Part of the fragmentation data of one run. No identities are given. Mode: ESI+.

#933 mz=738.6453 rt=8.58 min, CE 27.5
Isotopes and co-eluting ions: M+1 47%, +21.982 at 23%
M/Z | Abund
86.097 | 36
184.074 | 999

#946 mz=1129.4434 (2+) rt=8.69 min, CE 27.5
M/Z | Abund
576.562 | 54
577.564 | 776
577.654 | 38
578.568 | 67
700.552 | 61
701.557 | 999
702.567 | 80
759.618 | 46
760.632 | 558
761.640 | 62
943.729 | 32
1138.319 | 33

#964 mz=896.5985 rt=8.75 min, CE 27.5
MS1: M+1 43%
M/Z | Abund
77.951 | 32
86.097 | 226
91.951 | 142
146.982 | 93
160.191 | 39
543.256 | 37
577.476 | 57
577.565 | 999
613.847 | 45
701.557 | 655
760.631 | 165

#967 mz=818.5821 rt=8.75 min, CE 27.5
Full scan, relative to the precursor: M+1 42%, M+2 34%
M/Z | Abund
86.097 | 200
91.951 | 257
146.982 | 163
187.006 | 46
200.120 | 51
231.829 | 50
318.948 | 53
326.363 | 56
577.565 | 999
701.559 | 617
760.627 | 202

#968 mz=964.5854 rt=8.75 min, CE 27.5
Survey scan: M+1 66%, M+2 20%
M/Z | Abund
77.950 | 51
86.097 | 198
91.948 | 95
91.954 | 85
127.950 | 40
146.982 | 127
408.820 | 50
577.565 | 828
693.027 | 53
701.557 | 999
760.630 | 449

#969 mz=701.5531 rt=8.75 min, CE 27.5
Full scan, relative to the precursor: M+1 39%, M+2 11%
M/Z | Abund
65.931 | 68
91.951 | 321
125.832 | 61
146.982 | 326
292.345 | 80
405.709 | 66
412.137 | 97
446.679 | 70
490.843 | 72
577.564 | 999

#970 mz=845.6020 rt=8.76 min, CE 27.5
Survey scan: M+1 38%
M/Z | Abund
86.097 | 318
91.953 | 279
141.952 | 75
146.982 | 127
248.035 | 74
322.676 | 69
340.346 | 94
360.993 | 75
413.024 | 75
577.563 | 999
701.558 | 814
760.627 | 275

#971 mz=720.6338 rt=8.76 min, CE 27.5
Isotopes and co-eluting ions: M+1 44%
M/Z | Abund
53.914 | 32
86.097 | 52
91.953 | 159
93.043 | 32
155.115 | 36
184.074 | 999
258.178 | 37
264.268 | 84

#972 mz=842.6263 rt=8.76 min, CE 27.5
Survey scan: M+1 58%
M/Z | Abund
86.097 | 217
91.951 | 448
119.942 | 100
146.982 | 193
577.564 | 999
701.556 | 750
760.624 | 149

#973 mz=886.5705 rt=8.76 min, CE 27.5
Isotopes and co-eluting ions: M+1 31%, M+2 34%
M/Z | Abund
86.097 | 233
91.949 | 468
91.955 | 198
231.281 | 121
253.900 | 162
286.930 | 117
577.563 | 999
657.041 | 129
701.558 | 738
760.627 | 171

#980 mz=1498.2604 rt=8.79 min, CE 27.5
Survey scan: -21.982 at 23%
M/Z | Abund
119.953 | 35
146.983 | 72
176.902 | 31
225.054 | 31
338.971 | 36
508.568 | 33
531.727 | 37
577.477 | 52
577.564 | 999
578.566 | 48
701.557 | 965
760.630 | 348

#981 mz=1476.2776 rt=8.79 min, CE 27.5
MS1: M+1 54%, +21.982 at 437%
M/Z | Abund
104.107 | 103
114.145 | 61
141.898 | 58
184.074 | 999
248.848 | 57
358.900 | 71
401.015 | 69
581.627 | 66
1168.825 | 91

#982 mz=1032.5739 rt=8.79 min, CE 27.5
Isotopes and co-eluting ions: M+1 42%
M/Z | Abund
71.971 | 82
85.032 | 80
86.097 | 292
91.949 | 213
91.955 | 180
146.982 | 190
191.064 | 93
529.402 | 98
577.564 | 999
606.399 | 105
701.558 | 969
758.431 | 117
760.627 | 483

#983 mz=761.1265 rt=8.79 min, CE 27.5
M/Z | Abund
86.097 | 322
91.949 | 48
146.982 | 236
537.568 | 40
577.564 | 999
578.569 | 121
701.557 | 344
702.554 | 63

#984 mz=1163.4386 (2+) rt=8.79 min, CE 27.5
M/Z | Abund
212.542 | 118
232.848 | 123
348.588 | 128
351.604 | 140
577.565 | 619
701.558 | 999
760.638 | 682
2161.723 | 223

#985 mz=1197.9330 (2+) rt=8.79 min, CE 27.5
M/Z | Abund
205.021 | 156
315.861 | 243
378.586 | 211
417.445 | 178
428.879 | 223
498.546 | 210
541.926 | 213
577.569 | 714
578.568 | 249
687.755 | 230
701.556 | 999
760.633 | 813
761.633 | 304
907.698 | 230
1284.845 | 260
1436.304 | 266

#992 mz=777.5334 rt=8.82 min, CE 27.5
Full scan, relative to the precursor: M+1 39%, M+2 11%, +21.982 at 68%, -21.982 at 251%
M/Z | Abund
77.929 | 31
86.961 | 33
91.953 | 153
110.022 | 75
120.966 | 118
131.058 | 36
162.956 | 48
207.999 | 999
490.983 | 46
570.549 | 130
644.338 | 42

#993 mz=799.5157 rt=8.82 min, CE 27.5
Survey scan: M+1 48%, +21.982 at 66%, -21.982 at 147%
M/Z | Abund
65.887 | 74
91.951 | 287
91.956 | 88
105.922 | 69
142.950 | 75
159.156 | 82
467.569 | 72
470.264 | 194
548.378 | 99
712.492 | 999

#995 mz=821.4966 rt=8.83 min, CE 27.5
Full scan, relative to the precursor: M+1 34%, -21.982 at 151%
M/Z | Abund
91.950 | 585
152.999 | 128
423.188 | 219
470.263 | 277
492.248 | 157
578.569 | 198
642.961 | 178
734.469 | 999
821.500 | 215

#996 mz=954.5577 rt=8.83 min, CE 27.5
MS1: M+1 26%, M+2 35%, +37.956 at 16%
M/Z | Abund
91.952 | 999
127.064 | 221
406.425 | 248
577.563 | 411
701.555 | 514
760.639 | 271
787.556 | 271
839.442 | 264

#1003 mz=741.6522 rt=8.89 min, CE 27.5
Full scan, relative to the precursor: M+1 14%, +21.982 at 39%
M/Z | Abund
86.097 | 38
91.952 | 69
184.074 | 999
185.077 | 319
186.078 | 237

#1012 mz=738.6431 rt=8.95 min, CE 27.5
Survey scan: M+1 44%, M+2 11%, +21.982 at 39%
M/Z | Abund
86.097 | 31
184.074 | 999

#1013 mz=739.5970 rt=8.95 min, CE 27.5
M/Z | Abund
86.097 | 30
184.074 | 999
185.078 | 121

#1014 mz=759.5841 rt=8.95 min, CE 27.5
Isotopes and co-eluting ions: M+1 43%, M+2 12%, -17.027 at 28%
M/Z | Abund
86.097 | 297
91.949 | 309
91.955 | 388
198.895 | 184
235.952 | 166
298.749 | 182
557.284 | 228
576.560 | 999
628.549 | 289
700.554 | 295

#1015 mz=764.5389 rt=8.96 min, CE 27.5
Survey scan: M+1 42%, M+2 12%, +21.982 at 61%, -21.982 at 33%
M/Z | Abund
195.004 | 999
570.549 | 95
592.532 | 40

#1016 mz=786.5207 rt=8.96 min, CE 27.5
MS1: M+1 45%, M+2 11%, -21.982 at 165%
M/Z | Abund
176.993 | 36
198.975 | 999
216.986 | 88
522.321 | 42
544.300 | 45
786.527 | 395

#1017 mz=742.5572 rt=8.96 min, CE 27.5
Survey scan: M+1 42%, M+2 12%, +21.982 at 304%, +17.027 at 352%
M/Z | Abund
91.947 | 444
91.953 | 999
184.074 | 846
185.078 | 350
186.078 | 409
301.713 | 272
366.981 | 277
505.163 | 297

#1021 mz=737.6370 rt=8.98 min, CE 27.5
M/Z | Abund
86.097 | 33
91.950 | 44
184.074 | 999

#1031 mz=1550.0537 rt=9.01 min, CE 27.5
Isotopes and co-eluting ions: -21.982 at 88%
M/Z | Abund
180.388 | 43
183.830 | 43
198.975 | 346
470.489 | 54
535.317 | 57
591.966 | 57
680.580 | 53
786.529 | 999
1550.055 | 172

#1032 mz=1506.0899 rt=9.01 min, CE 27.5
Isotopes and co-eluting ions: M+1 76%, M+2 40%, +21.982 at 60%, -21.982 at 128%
M/Z | Abund
195.004 | 999
304.854 | 31
570.550 | 143
592.528 | 57
633.661 | 38
764.540 | 103

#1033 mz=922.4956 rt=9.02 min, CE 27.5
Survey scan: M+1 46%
M/Z | Abund
91.952 | 221
198.975 | 674
216.986 | 43
414.657 | 30
522.320 | 38
544.298 | 44
786.383 | 42
786.527 | 999

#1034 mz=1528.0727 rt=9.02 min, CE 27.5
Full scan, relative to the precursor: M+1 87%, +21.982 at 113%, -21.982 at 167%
M/Z | Abund
198.975 | 532
274.106 | 68
316.461 | 61
478.968 | 77
653.885 | 78
722.363 | 85
786.529 | 999
800.348 | 80
905.345 | 71

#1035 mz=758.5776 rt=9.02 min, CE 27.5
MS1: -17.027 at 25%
M/Z | Abund
91.950 | 999
92.857 | 175
225.079 | 191
745.574 | 193

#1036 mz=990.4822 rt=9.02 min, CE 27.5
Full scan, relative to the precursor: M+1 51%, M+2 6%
M/Z | Abund
91.950 | 171
198.975 | 364
280.199 | 46
348.298 | 49
431.257 | 51
727.096 | 51
786.528 | 999
906.613 | 63

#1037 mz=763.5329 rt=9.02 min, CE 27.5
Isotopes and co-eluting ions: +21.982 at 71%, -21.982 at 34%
M/Z | Abund
72.050 | 33
91.954 | 123
117.849 | 36
171.086 | 31
195.004 | 999
400.777 | 37
422.653 | 45
569.544 | 51
580.583 | 48
591.523 | 44

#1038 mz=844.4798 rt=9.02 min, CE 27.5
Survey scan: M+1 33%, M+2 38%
M/Z | Abund
91.953 | 462
198.975 | 853
292.088 | 130
483.784 | 155
786.531 | 999

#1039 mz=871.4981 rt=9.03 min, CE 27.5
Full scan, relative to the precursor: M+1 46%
M/Z | Abund
60.965 | 119
64.003 | 119
91.952 | 615
198.975 | 689
228.134 | 129
521.116 | 147
601.326 | 157
611.000 | 140
620.359 | 134
657.486 | 132
703.301 | 151
786.520 | 999
843.213 | 149

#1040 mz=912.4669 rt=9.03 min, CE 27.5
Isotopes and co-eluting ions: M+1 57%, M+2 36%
M/Z | Abund
69.977 | 123
91.951 | 639
198.974 | 583
216.986 | 122
600.127 | 124
739.127 | 142
786.529 | 999

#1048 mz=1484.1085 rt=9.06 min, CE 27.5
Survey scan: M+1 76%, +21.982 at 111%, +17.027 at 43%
M/Z | Abund
117.155 | 31
254.288 | 33
272.296 | 50
546.610 | 33
569.542 | 44
570.550 | 999
818.497 | 31
945.576 | 32
1231.701 | 39

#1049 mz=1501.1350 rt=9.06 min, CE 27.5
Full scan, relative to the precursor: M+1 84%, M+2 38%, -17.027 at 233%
M/Z | Abund
103.411 | 47
103.575 | 61
108.850 | 54
120.641 | 46
127.568 | 46
145.168 | 47
189.004 | 54
204.331 | 61
230.054 | 50
358.363 | 60
390.748 | 54
430.650 | 60
447.764 | 54
570.549 | 999
701.568 | 62
780.617 | 59

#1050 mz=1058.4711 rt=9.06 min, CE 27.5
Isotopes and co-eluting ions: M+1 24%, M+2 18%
M/Z | Abund
91.948 | 158
91.954 | 311
96.002 | 94
96.107 | 73
198.976 | 296
229.977 | 92
538.696 | 85
786.526 | 999
919.959 | 104

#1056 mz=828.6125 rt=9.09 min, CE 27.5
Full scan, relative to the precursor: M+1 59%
M/Z | Abund
83.997 | 70
86.097 | 225
91.953 | 288
94.921 | 76
146.982 | 222
299.754 | 78
309.312 | 80
473.689 | 79
577.565 | 999
701.555 | 691
760.627 | 143

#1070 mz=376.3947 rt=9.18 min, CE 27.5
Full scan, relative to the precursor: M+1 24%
M/Z | Abund
81.070 | 79
91.949 | 81
95.086 | 65
100.106 | 59
109.101 | 107
121.101 | 103
135.117 | 102
147.118 | 279
149.133 | 59
161.133 | 137
175.149 | 88
201.164 | 79
203.179 | 71
217.196 | 80
243.211 | 115
257.227 | 78
280.301 | 60
294.318 | 85
327.794 | 72
376.397 | 999

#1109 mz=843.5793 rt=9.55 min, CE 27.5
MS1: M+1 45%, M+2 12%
M/Z | Abund
86.097 | 317
91.951 | 41
146.982 | 999
474.298 | 33
570.550 | 254
592.531 | 659
716.524 | 380
775.598 | 267

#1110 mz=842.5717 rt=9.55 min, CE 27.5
M/Z | Abund
86.097 | 360
91.950 | 225
146.982 | 999
165.898 | 62
228.138 | 66
278.025 | 75
569.539 | 257
591.526 | 715
715.518 | 379
745.616 | 70
752.369 | 79
774.587 | 351

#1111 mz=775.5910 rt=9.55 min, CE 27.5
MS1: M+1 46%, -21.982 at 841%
M/Z | Abund
86.097 | 300
146.982 | 999
474.300 | 32
570.549 | 207
592.531 | 395
716.525 | 97
775.596 | 41

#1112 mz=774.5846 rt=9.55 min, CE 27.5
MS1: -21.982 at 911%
M/Z | Abund
86.097 | 277
91.953 | 33
146.982 | 999
473.293 | 35
569.543 | 215
591.524 | 409
715.514 | 95
774.594 | 54

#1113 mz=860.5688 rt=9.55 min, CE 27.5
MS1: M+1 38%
M/Z | Abund
86.097 | 313
91.952 | 269
146.982 | 999
159.823 | 53
272.298 | 77
295.016 | 57
345.652 | 79
405.085 | 53
488.499 | 64
505.590 | 60
510.541 | 65
570.550 | 340
592.530 | 847
687.816 | 70
716.524 | 437
775.596 | 389
778.777 | 62
845.715 | 77

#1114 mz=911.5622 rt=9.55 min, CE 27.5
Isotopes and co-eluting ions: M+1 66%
M/Z | Abund
74.942 | 31
86.097 | 223
91.950 | 134
146.982 | 999
298.954 | 38
474.299 | 68
570.546 | 253
587.972 | 40
592.531 | 643
634.532 | 41
716.525 | 305
775.598 | 349

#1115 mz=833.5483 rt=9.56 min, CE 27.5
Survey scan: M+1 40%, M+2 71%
M/Z | Abund
59.969 | 33
79.979 | 34
86.097 | 291
91.950 | 172
91.956 | 58
146.982 | 999
215.863 | 37
224.824 | 39
254.160 | 40
570.548 | 255
592.531 | 679
716.524 | 453
775.599 | 333

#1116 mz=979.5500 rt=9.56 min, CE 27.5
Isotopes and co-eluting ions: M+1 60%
M/Z | Abund
86.097 | 243
91.951 | 116
146.982 | 717
159.862 | 91
160.207 | 88
327.051 | 100
457.453 | 105
570.547 | 407
592.532 | 999
597.336 | 102
716.524 | 759
775.594 | 894
780.263 | 100

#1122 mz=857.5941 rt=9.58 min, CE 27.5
M/Z | Abund
86.097 | 332
91.951 | 430
146.982 | 999
147.007 | 74
204.889 | 75
282.065 | 90
390.072 | 85
570.548 | 145
592.530 | 768
608.571 | 96
716.521 | 391
775.597 | 386

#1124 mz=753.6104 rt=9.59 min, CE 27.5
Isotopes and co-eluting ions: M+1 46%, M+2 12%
M/Z | Abund
86.097 | 35
184.074 | 999

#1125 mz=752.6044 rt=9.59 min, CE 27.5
M/Z | Abund
86.097 | 34
184.074 | 999

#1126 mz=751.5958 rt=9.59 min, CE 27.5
M/Z | Abund
86.097 | 37
184.074 | 999

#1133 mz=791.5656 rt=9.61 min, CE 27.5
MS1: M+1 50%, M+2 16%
M/Z | Abund
86.097 | 459
91.948 | 60
91.954 | 65
162.956 | 999
193.957 | 31
229.930 | 30
512.814 | 31
570.545 | 76
732.504 | 178
791.568 | 48

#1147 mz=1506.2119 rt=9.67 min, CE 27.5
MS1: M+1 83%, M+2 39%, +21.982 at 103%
M/Z | Abund
184.074 | 999
753.616 | 51

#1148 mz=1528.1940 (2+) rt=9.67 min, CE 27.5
M/Z | Abund
570.549 | 167
591.522 | 34
592.531 | 663
593.532 | 33
715.516 | 35
716.524 | 626
717.526 | 35
774.593 | 41
775.597 | 999
776.599 | 47
1528.205 | 41

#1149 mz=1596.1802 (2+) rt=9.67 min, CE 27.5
M/Z | Abund
570.550 | 112
592.531 | 476
716.524 | 516
717.530 | 32
774.595 | 52
775.598 | 999
776.604 | 72
1528.211 | 65

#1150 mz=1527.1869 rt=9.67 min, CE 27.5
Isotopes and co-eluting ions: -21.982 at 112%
M/Z | Abund
146.982 | 999
198.091 | 82
473.294 | 38
474.294 | 32
569.542 | 149
570.551 | 228
591.524 | 548
592.529 | 637
715.518 | 355
716.523 | 425
751.990 | 30
774.593 | 387
775.597 | 401
1119.475 | 31

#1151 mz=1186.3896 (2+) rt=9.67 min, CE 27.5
M/Z | Abund
570.549 | 191
571.550 | 53
591.527 | 37
592.531 | 718
593.535 | 188
716.524 | 625
717.528 | 174
774.595 | 40
775.598 | 999
776.600 | 338
1528.211 | 42

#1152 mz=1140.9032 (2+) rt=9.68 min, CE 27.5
M/Z | Abund
184.074 | 999
246.573 | 91
248.257 | 87
417.124 | 101
592.533 | 163
716.531 | 202
775.604 | 443
1294.908 | 168

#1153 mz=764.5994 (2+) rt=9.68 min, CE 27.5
M/Z | Abund
137.427 | 797
177.005 | 821
193.928 | 999
745.358 | 960
992.066 | 987
1292.750 | 967

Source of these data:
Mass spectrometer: Thermo Q Exactive Orbitrap
Run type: blank
Data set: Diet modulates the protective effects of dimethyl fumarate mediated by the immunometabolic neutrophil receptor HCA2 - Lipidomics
